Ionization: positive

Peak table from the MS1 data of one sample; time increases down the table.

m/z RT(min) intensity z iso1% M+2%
485.380 14.96 5.7e1 - - -
453.406 14.96 5.1e1 - - -
401.286 14.96 5.1e1 - - -
502.428 14.96 5.1e1 - - -
531.451 14.96 4.5e1 - - -
672.515 14.96 4.3e1 - - -
482.453 14.97 1.2e2 - - -
470.459 14.97 6.3e1 - - -
538.513 14.97 6.2e1 - - -
618.561 14.97 4.2e1 - - -
549.505 14.97 3.9e1 - - -
454.403 14.98 1.4e2 - - -
490.432 14.98 7.4e1 - - -
509.472 14.98 6.4e1 - - -
529.410 14.98 6.1e1 - - -
286.905 14.98 4.3e1 - - -
716.523 14.98 4.1e1 - - -
646.609 14.98 3.6e1 - - -
437.361 14.98 3.5e1 - - -
424.364 14.98 7.3e1 - - -
441.367 14.98 5.7e1 - - -
479.428 14.98 5.5e1 - - -
455.430 14.98 3.9e1 - - -
508.474 14.99 1.1e2 - - -
490.427 14.99 8.0e1 - - -
476.416 14.99 5.7e1 - - -
379.302 14.99 4.7e1 - - -
513.418 14.99 4.0e1 - - -
391.279 14.99 3.5e1 - - -
438.378 15.00 8.4e1 - - -
594.576 15.00 6.9e1 - - -
608.588 15.00 5.7e1 - - -
498.491 15.00 4.9e1 - - -
477.404 15.00 4.7e1 - - -
648.620 15.00 3.9e1 - - -
556.444 15.01 9.0e1 - - -
604.568 15.01 5.9e1 - - -
519.464 15.01 5.0e1 - - -
442.431 15.01 3.8e1 - - -
452.401 15.02 1.3e2 - - -
335.273 15.02 8.0e1 - - -
566.554 15.02 7.2e1 - - -
450.399 15.02 5.6e1 - - -
540.433 15.02 5.5e1 - - -
423.337 15.02 4.5e1 - - -
703.243 15.02 4.3e1 - - -
451.381 15.02 3.7e1 - - -
678.181 15.03 1.2e2 - - -
284.908 15.03 8.9e1 - - -
578.544 15.03 8.2e1 - - -
619.242 15.03 5.8e1 - - -
687.243 15.03 5.7e1 - - -
790.563 15.03 4.6e1 - - -
590.548 15.04 6.6e1 - - -
502.427 15.04 6.5e1 - - -
503.422 15.04 5.7e1 - - -
141.985 15.04 1.1e2 - - -
615.478 15.04 6.3e1 - - -
635.233 15.04 6.1e1 - - -
616.445 15.04 5.1e1 - - -
421.345 15.04 4.9e1 - - -
525.503 15.04 3.8e1 - - -
1240.482 15.05 9.1e1 - - -
1244.501 15.05 6.3e1 - - -
533.467 15.05 5.7e1 - - -
455.426 15.05 4.9e1 - - -
596.599 15.05 4.1e1 - - -
440.417 15.05 4.1e1 - - -
747.548 15.05 3.7e1 - - -
797.493 15.06 7.6e1 - - -
462.397 15.06 5.1e1 - - -
630.574 15.06 4.1e1 - - -
730.536 15.06 3.7e1 - - -
646.617 15.06 3.7e1 - - -
508.470 15.07 1.3e2 - - -
620.591 15.07 8.5e1 - - -
519.454 15.07 5.9e1 - - -
469.448 15.07 5.6e1 - - -
408.356 15.07 5.5e1 - - -
638.258 15.07 5.0e1 - - -
422.364 15.07 4.7e1 - - -
486.386 15.07 4.6e1 - - -
545.472 15.07 4.2e1 - - -
283.276 15.07 4.2e1 - - -
336.298 15.07 3.9e1 - - -
434.357 15.07 3.8e1 - - -
463.394 15.07 3.7e1 - - -
457.331 15.07 3.5e1 - - -
669.240 15.08 1.1e2 1 50 -
592.560 15.08 6.9e1 - - -
615.467 15.08 6.8e1 - - -
505.445 15.08 6.1e1 - - -
545.467 15.08 4.6e1 - - -
499.395 15.08 4.3e1 - - -
426.391 15.08 4.3e1 - - -
619.409 15.08 4.0e1 - - -
614.475 15.09 1.1e2 - - -
524.500 15.09 9.2e1 - - -
478.426 15.09 9.0e1 - - -
470.463 15.09 8.7e1 - - -
497.467 15.09 5.7e1 - - -
537.500 15.09 4.7e1 - - -
517.437 15.09 4.4e1 - - -
442.425 15.09 4.0e1 - - -
986.574 15.09 3.9e1 - - -
662.646 15.09 3.7e1 - - -
606.569 15.09 6.0e1 - - -
468.373 15.09 5.6e1 - - -
540.539 15.09 5.6e1 - - -
659.509 15.09 4.9e1 - - -
605.554 15.09 3.8e1 - - -
449.367 15.09 3.8e1 - - -
804.559 15.09 3.6e1 - - -
653.244 15.10 1.2e2 1 57 47
542.434 15.10 1.0e2 1 40 -
676.167 15.10 9.0e1 - - -
745.468 15.10 9.0e1 - - -
396.328 15.10 7.0e1 - - -
479.423 15.10 6.5e1 - - -
616.457 15.10 5.6e1 - - -
439.385 15.10 4.2e1 - - -
475.392 15.10 3.8e1 - - -
435.367 15.10 3.5e1 - - -
583.427 15.11 1.1e2 - - -
637.248 15.11 1.1e2 1 35 -
526.424 15.11 1.1e2 - - -
794.492 15.11 6.5e1 - - -
561.502 15.11 4.8e1 - - -
607.585 15.11 3.7e1 - - -
656.560 15.11 3.7e1 - - -
611.476 15.11 3.6e1 - - -
470.458 15.12 8.7e1 - - -
504.448 15.12 8.5e1 - - -
797.499 15.12 8.4e1 - - -
560.495 15.12 7.7e1 - - -
588.538 15.12 7.0e1 - - -
659.208 15.12 5.6e1 - - -
487.369 15.12 5.2e1 - - -
801.450 15.12 4.5e1 - - -
553.534 15.12 4.4e1 - - -
559.489 15.12 4.2e1 - - -
593.550 15.12 4.2e1 - - -
149.028 15.12 3.9e1 - - -
313.899 15.12 3.9e1 - - -
676.621 15.12 3.5e1 - - -
468.440 15.13 1.2e2 1 50 -
1240.492 15.13 1.0e2 - - -
746.509 15.13 9.7e1 - - -
550.517 15.13 8.6e1 - - -
644.242 15.13 6.4e1 - - -
716.532 15.13 5.8e1 - - -
517.431 15.13 5.7e1 - - -
411.353 15.13 5.6e1 - - -
380.327 15.13 5.1e1 - - -
659.221 15.13 4.4e1 - - -
426.399 15.13 4.1e1 - - -
679.171 15.14 1.1e2 1 46 -
702.520 15.14 8.8e1 - - -
622.611 15.14 8.6e1 - - -
438.383 15.14 8.4e1 - - -
636.236 15.14 6.6e1 - - -
505.437 15.14 6.4e1 - - -
655.259 15.14 5.9e1 - - -
632.599 15.14 5.7e1 - - -
801.440 15.14 5.3e1 - - -
241.886 15.14 4.5e1 - - -
703.239 15.14 3.7e1 - - -
730.547 15.14 3.5e1 - - -
598.474 15.15 7.7e1 - - -
313.265 15.15 5.8e1 - - -
455.364 15.15 3.5e1 - - -
516.443 15.15 8.3e1 - - -
490.434 15.15 7.4e1 - - -
357.260 15.15 4.5e1 - - -
156.994 15.15 4.3e1 - - -
463.382 15.15 3.5e1 - - -
566.554 15.16 7.9e1 - - -
576.532 15.16 7.9e1 - - -
507.458 15.16 7.5e1 - - -
608.594 15.16 6.7e1 - - -
623.602 15.16 6.3e1 - - -
483.469 15.16 6.3e1 - - -
540.435 15.16 6.2e1 - - -
485.380 15.16 6.0e1 - - -
450.399 15.16 5.1e1 - - -
451.384 15.16 5.0e1 - - -
659.497 15.16 4.8e1 - - -
165.990 15.16 4.6e1 - - -
603.547 15.16 4.2e1 - - -
795.513 15.16 4.1e1 - - -
284.908 15.17 1.0e2 1 30 -
512.505 15.17 7.7e1 - - -
529.413 15.17 6.8e1 - - -
380.320 15.17 5.0e1 - - -
101.010 15.17 4.1e1 - - -
556.442 15.18 8.8e1 - - -
571.451 15.18 6.9e1 - - -
408.361 15.18 5.8e1 - - -
551.522 15.18 5.2e1 - - -
454.426 15.19 8.6e1 - - -
477.409 15.19 5.2e1 - - -
636.611 15.19 5.1e1 - - -
488.396 15.19 4.9e1 - - -
790.559 15.19 4.6e1 - - -
500.403 15.19 4.4e1 - - -
536.500 15.20 1.3e2 - - -
223.989 15.20 1.2e2 - - -
145.958 15.20 7.2e1 - - -
245.881 15.20 6.3e1 - - -
568.557 15.20 5.9e1 - - -
494.798 15.20 5.6e1 - - -
662.638 15.20 5.0e1 - - -
595.577 15.20 4.4e1 - - -
113.968 15.20 3.7e1 - - -
670.600 15.20 3.5e1 - - -
510.487 15.20 1.3e2 - - -
424.361 15.20 8.4e1 - - -
493.441 15.20 6.6e1 - - -
561.508 15.20 6.6e1 - - -
391.282 15.20 6.3e1 - - -
357.252 15.20 5.4e1 - - -
443.330 15.20 5.1e1 - - -
515.404 15.20 5.1e1 - - -
581.564 15.20 4.6e1 - - -
114.017 15.20 4.3e1 - - -
302.899 15.20 3.9e1 - - -
415.298 15.20 3.8e1 - - -
409.346 15.20 3.8e1 - - -
456.445 15.21 7.2e1 1 42 -
620.593 15.21 7.0e1 - - -
630.583 15.21 5.9e1 - - -
383.212 15.21 5.6e1 - - -
436.381 15.21 4.9e1 - - -
703.517 15.21 4.2e1 - - -
426.393 15.21 4.2e1 - - -
707.470 15.21 3.8e1 - - -
584.454 15.22 9.8e1 - - -
594.581 15.22 7.9e1 - - -
547.494 15.22 6.8e1 - - -
526.518 15.22 6.2e1 - - -
554.551 15.22 5.9e1 - - -
462.400 15.22 5.1e1 - - -
557.453 15.22 4.8e1 - - -
646.613 15.22 4.7e1 - - -
437.369 15.22 4.2e1 - - -
113.017 15.23 1.2e2 - - -
669.275 15.23 1.2e2 1 54 -
549.500 15.23 8.1e1 - - -
445.323 15.23 7.7e1 - - -
366.319 15.23 6.9e1 - - -
619.577 15.23 4.9e1 - - -
111.326 15.23 3.8e1 - - -
668.264 15.23 3.6e1 - - -
614.480 15.24 1.4e2 - - -
658.496 15.24 9.6e1 - - -
606.578 15.24 9.3e1 - - -
481.447 15.24 7.5e1 - - -
588.528 15.24 7.3e1 - - -
590.242 15.24 6.9e1 - - -
540.529 15.24 6.6e1 - - -
525.510 15.24 5.8e1 - - -
474.394 15.24 4.5e1 - - -
435.355 15.24 4.4e1 - - -
256.916 15.24 4.3e1 - - -
568.457 15.24 3.5e1 - - -
619.418 15.24 3.5e1 - - -
468.439 15.25 1.4e2 - - -
112.519 15.25 1.3e2 - - -
558.493 15.25 8.5e1 - - -
490.423 15.25 8.0e1 - - -
286.906 15.25 5.4e1 - - -
494.804 15.25 5.4e1 - - -
453.779 15.25 5.3e1 - - -
379.297 15.25 5.0e1 - - -
621.592 15.25 5.0e1 - - -
517.451 15.25 4.4e1 - - -
425.359 15.25 4.3e1 - - -
664.650 15.25 4.2e1 - - -
760.549 15.25 3.6e1 - - -
636.624 15.26 5.8e1 - - -
448.377 15.26 4.6e1 - - -
644.586 15.26 4.3e1 - - -
652.648 15.26 4.2e1 - - -
482.458 15.26 1.4e2 - - -
526.419 15.26 1.2e2 - - -
552.527 15.26 1.0e2 1 52 -
100.013 15.26 9.3e1 - - -
497.476 15.26 8.6e1 - - -
335.272 15.26 7.7e1 - - -
396.325 15.26 6.8e1 - - -
545.456 15.26 5.5e1 - - -
582.580 15.26 5.5e1 1 50 -
165.991 15.26 5.4e1 - - -
657.240 15.26 4.7e1 - - -
678.232 15.26 4.6e1 - - -
477.405 15.26 4.6e1 - - -
397.336 15.26 4.0e1 - - -
149.951 15.26 3.6e1 - - -
117.963 15.26 3.6e1 - - -
761.467 15.27 1.2e2 - - -
498.391 15.27 1.0e2 - - -
594.571 15.27 1.0e2 - - -
672.520 15.27 8.2e1 - - -
577.544 15.27 5.4e1 - - -
648.626 15.27 5.4e1 - - -
556.447 15.28 1.0e2 - - -
578.546 15.28 9.4e1 - - -
445.313 15.28 8.5e1 - - -
481.449 15.28 7.7e1 - - -
487.361 15.28 7.3e1 - - -
968.554 15.28 7.1e1 1 51 -
101.509 15.28 6.6e1 - - -
502.419 15.28 6.3e1 - - -
467.422 15.28 5.6e1 - - -
610.615 15.28 4.7e1 - - -
110.019 15.28 4.7e1 - - -
313.905 15.28 4.3e1 - - -
499.493 15.28 4.1e1 - - -
641.248 15.28 4.1e1 - - -
336.286 15.28 3.5e1 - - -
581.409 15.29 1.0e2 - - -
470.459 15.29 9.1e1 - - -
115.967 15.29 7.9e1 - - -
456.438 15.29 7.1e1 - - -
625.259 15.29 6.8e1 - - -
245.879 15.29 5.9e1 - - -
408.355 15.29 5.4e1 - - -
797.502 15.29 4.9e1 - - -
286.903 15.29 4.8e1 - - -
633.603 15.29 4.4e1 - - -
256.911 15.29 4.3e1 - - -
513.398 15.29 4.1e1 - - -
419.334 15.29 3.6e1 - - -
415.296 15.29 3.6e1 - - -
243.885 15.30 1.4e2 - - -
140.997 15.30 1.4e2 - - -
396.331 15.30 7.4e1 - - -
616.558 15.30 6.9e1 - - -
555.436 15.30 5.9e1 - - -
499.398 15.30 5.3e1 - - -
554.170 15.30 4.5e1 - - -
485.487 15.30 3.6e1 - - -
614.485 15.31 1.3e2 - - -
507.457 15.31 9.1e1 - - -
438.385 15.31 8.8e1 - - -
516.439 15.31 7.0e1 - - -
551.513 15.31 6.9e1 - - -
593.562 15.31 6.6e1 - - -
111.280 15.31 6.1e1 - - -
968.573 15.31 6.1e1 - - -
517.439 15.31 5.8e1 - - -
443.327 15.31 5.4e1 1 43 -
676.661 15.31 3.9e1 - - -
599.434 15.31 9.4e1 - - -
512.504 15.31 9.2e1 - - -
530.454 15.31 8.8e1 - - -
558.494 15.31 7.9e1 - - -
540.440 15.31 7.7e1 - - -
142.993 15.31 6.7e1 - - -
591.238 15.31 5.7e1 - - -
582.432 15.31 5.3e1 - - -
577.533 15.31 4.9e1 - - -
383.218 15.31 4.5e1 - - -
518.458 15.32 1.2e2 - - -
604.561 15.32 8.8e1 1 49 -
632.597 15.32 8.2e1 - - -
539.519 15.32 6.6e1 - - -
527.423 15.32 6.4e1 - - -
502.430 15.32 5.6e1 - - -
591.248 15.32 5.1e1 - - -
437.362 15.32 5.1e1 - - -
425.365 15.32 4.6e1 - - -
609.588 15.32 4.5e1 - - -
626.253 15.32 3.7e1 - - -
371.098 15.33 9.5e1 - - -
594.580 15.33 8.9e1 - - -
581.418 15.33 7.8e1 - - -
641.243 15.33 4.4e1 - - -
649.182 15.33 4.3e1 - - -
623.602 15.33 4.3e1 - - -
619.415 15.33 4.2e1 - - -
409.196 15.33 3.7e1 - - -
600.441 15.34 7.8e1 - - -
423.343 15.34 6.7e1 - - -
559.476 15.34 6.7e1 - - -
476.414 15.34 6.6e1 - - -
565.538 15.34 5.7e1 - - -
790.558 15.34 5.5e1 - - -
439.379 15.34 4.9e1 - - -
463.390 15.34 4.9e1 - - -
273.166 15.34 4.1e1 - - -
433.335 15.34 3.9e1 - - -
703.521 15.34 3.9e1 - - -
555.550 15.34 3.8e1 - - -
575.390 15.34 3.5e1 - - -
622.609 15.35 8.3e1 - - -
512.399 15.35 7.5e1 - - -
245.883 15.35 6.6e1 - - -
436.368 15.35 5.8e1 - - -
485.375 15.35 5.4e1 - - -
